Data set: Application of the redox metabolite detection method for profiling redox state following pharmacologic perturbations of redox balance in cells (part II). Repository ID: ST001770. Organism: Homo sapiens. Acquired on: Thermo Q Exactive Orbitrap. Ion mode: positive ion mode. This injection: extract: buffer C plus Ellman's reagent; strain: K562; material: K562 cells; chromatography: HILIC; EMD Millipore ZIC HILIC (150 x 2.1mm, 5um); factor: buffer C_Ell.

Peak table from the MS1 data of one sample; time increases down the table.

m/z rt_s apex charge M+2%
728.518 119 4.4e5 - -
144.138 119 3.0e5 - -
160.049 121 1.0e6 - -
468.307 121 9.2e5 - -
669.202 121 9.2e5 1 -
91.052 121 8.0e5 - -
702.536 121 7.1e5 - -
438.168 121 5.7e5 - -
95.040 121 5.5e5 - -
88.076 121 5.1e5 - -
289.211 121 4.8e5 - -
706.572 121 4.1e5 - -
422.173 121 3.4e5 - -
241.169 121 2.6e5 - -
450.319 123 6.7e5 - -
432.309 123 6.4e5 - -
483.363 123 5.4e5 - -
216.195 123 5.3e5 - -
167.154 123 5.1e5 - -
372.329 123 4.7e5 - -
751.542 123 4.3e5 - -
308.169 123 3.7e5 - -
122.096 123 3.1e5 - -
120.081 123 2.9e5 - -
289.247 126 9.1e5 - -
157.133 126 6.0e5 - -
274.273 126 5.4e5 - -
300.289 126 4.0e5 - -
728.555 126 4.0e5 - -
495.378 126 3.9e5 - -
483.327 126 2.7e5 - -
240.231 128 9.4e5 - -
414.299 128 3.6e5 - -
730.570 128 3.4e5 - -
437.344 128 3.3e5 - -
759.632 128 2.8e5 - -
726.537 128 2.2e5 - -
238.200 128 2.1e5 - -
694.561 128 1.6e5 - -
516.007 130 4.6e5 - -
138.102 130 4.1e5 - -
351.100 130 3.0e5 - -
799.666 130 2.6e5 - -
786.672 130 2.2e5 - -
238.227 130 1.9e5 - -
674.509 130 1.9e5 - -
228.232 130 1.7e5 - -
809.646 130 1.2e5 - -
86.950 130 1.1e5 - -
328.232 132 7.6e5 - -
113.107 132 7.1e5 - -
170.096 132 4.9e5 - -
219.112 132 4.5e5 - -
185.164 132 3.8e5 - -
212.200 132 3.4e5 - -
184.180 132 3.2e5 - -
114.066 132 2.8e5 - -
619.161 132 2.3e5 - -
770.564 132 2.1e5 - -
869.677 132 1.5e5 - -
78.285 132 1.4e5 - -
257.149 134 1.0e6 - -
192.159 134 9.2e5 - -
125.090 134 5.2e5 - -
202.086 134 4.6e5 - -
374.170 134 3.3e5 - -
657.233 134 2.4e5 - -
123.091 134 2.4e5 - -
145.170 134 2.0e5 - -
196.096 136 5.7e5 - -
262.128 136 3.1e5 - -
664.525 136 2.2e5 - -
116.070 136 2.1e5 - -
119.085 136 1.9e5 - -
868.674 136 1.8e5 - -
700.525 136 1.8e5 - -
798.633 136 1.6e5 - -
821.621 136 1.6e5 - -
285.199 136 1.5e5 - -
860.612 136 1.4e5 - -
240.142 136 1.3e5 - -
184.060 138 9.3e5 - -
454.109 138 6.1e5 - -
272.112 138 4.4e5 - -
822.631 138 2.3e5 - -
327.063 138 2.2e5 - -
308.206 138 1.4e5 - -
105.037 141 6.0e5 - -
194.084 141 2.3e5 - -
796.578 141 1.6e5 - -
111.091 141 1.2e5 - -
212.149 143 5.9e5 - -
177.112 143 3.2e5 - -
87.623 143 2.9e5 - -
74.098 143 2.9e5 - -
331.001 143 2.3e5 - -
725.556 143 2.2e5 - -
296.134 143 2.1e5 - -
133.086 143 2.1e5 - -
728.517 143 2.0e5 - -
227.175 143 1.8e5 - -
302.304 143 1.7e5 - -
760.694 143 1.1e5 - -
213.098 145 4.0e5 - -
267.144 145 2.5e5 - -
798.537 145 2.4e5 - -
187.126 145 2.1e5 - -
144.047 145 1.7e5 - -
374.062 145 1.6e5 - -
178.086 145 1.6e5 - -
154.044 145 1.5e5 - -
179.106 145 1.2e5 - -
465.375 145 1.1e5 - -
119.089 145 1.0e5 - -
709.545 145 9.7e4 - -
84.620 147 9.8e5 - -
204.123 147 2.0e5 - -
279.101 147 1.9e5 - -
462.145 147 1.1e5 - -
214.107 147 8.2e4 - -
86.951 147 6.6e4 - -
127.039 149 8.4e5 - -
158.117 149 1.9e5 - -
161.096 149 1.5e5 - -
139.086 149 1.5e5 - -
269.158 149 1.4e5 - -
146.980 149 1.4e5 - -
75.093 149 1.2e5 - -
737.578 149 1.1e5 - -
167.081 149 1.0e5 - -
361.365 149 8.6e4 - -
700.568 149 8.0e4 - -
90.514 149 5.7e4 - -
197.080 151 4.8e5 - -
158.154 151 2.8e5 - -
181.026 151 2.2e5 - -
532.439 151 1.4e5 - -
272.294 151 1.2e5 - -
529.356 151 1.2e5 - -
169.133 151 1.1e5 - -
172.096 151 1.0e5 - -
757.619 151 8.2e4 - -
84.619 154 6.0e5 - -
74.098 154 2.7e5 - -
250.999 154 1.2e5 - -
674.509 154 1.1e5 - -
732.605 156 2.2e5 - -
82.955 156 1.5e5 - -
620.434 156 1.1e5 - -
252.996 156 8.1e4 - -
308.205 156 4.9e4 - -
125.071 158 3.0e5 - -
360.361 158 2.9e5 - -
211.180 158 1.6e5 - -
576.409 158 1.5e5 - -
100.075 158 1.4e5 - -
577.517 158 9.7e4 - -
369.350 158 8.9e4 - -
312.325 160 5.0e5 1 -
172.115 160 3.1e5 - -
229.154 160 3.0e5 - -
568.991 160 1.9e5 - -
285.199 160 1.7e5 - -
191.164 160 1.7e5 - -
171.138 160 1.6e5 - -
313.175 160 1.4e5 - -
199.169 160 1.2e5 - -
488.357 160 1.1e5 - -
513.355 160 1.1e5 - -
336.325 160 1.0e5 - -
142.122 160 9.9e4 - -
251.184 160 9.4e4 - -
196.154 162 7.8e5 - -
332.330 162 6.9e5 - -
515.168 162 5.5e5 1 -
260.185 162 5.5e5 1 -
89.060 162 5.2e5 - -
431.035 162 5.2e5 1 -
304.299 162 3.8e5 - -
133.086 162 2.2e5 - -
402.356 162 2.1e5 - -
131.162 162 1.9e5 - -
170.044 162 1.7e5 - -
91.054 162 1.7e5 - -
757.553 162 1.3e5 - -
183.149 162 1.3e5 - -
438.378 162 1.2e5 - -
824.554 162 1.1e5 - -
165.048 162 1.0e5 - -
841.647 162 9.9e4 - -
368.424 162 8.8e4 - -
158.096 162 8.5e4 - -
533.099 162 8.4e4 - -
776.640 162 7.9e4 - -
459.414 162 7.5e4 - -
141.138 164 1.8e5 - -
76.039 164 1.7e5 - -
280.174 164 1.6e5 - -
206.138 164 1.6e5 - -
383.398 164 1.5e5 - -
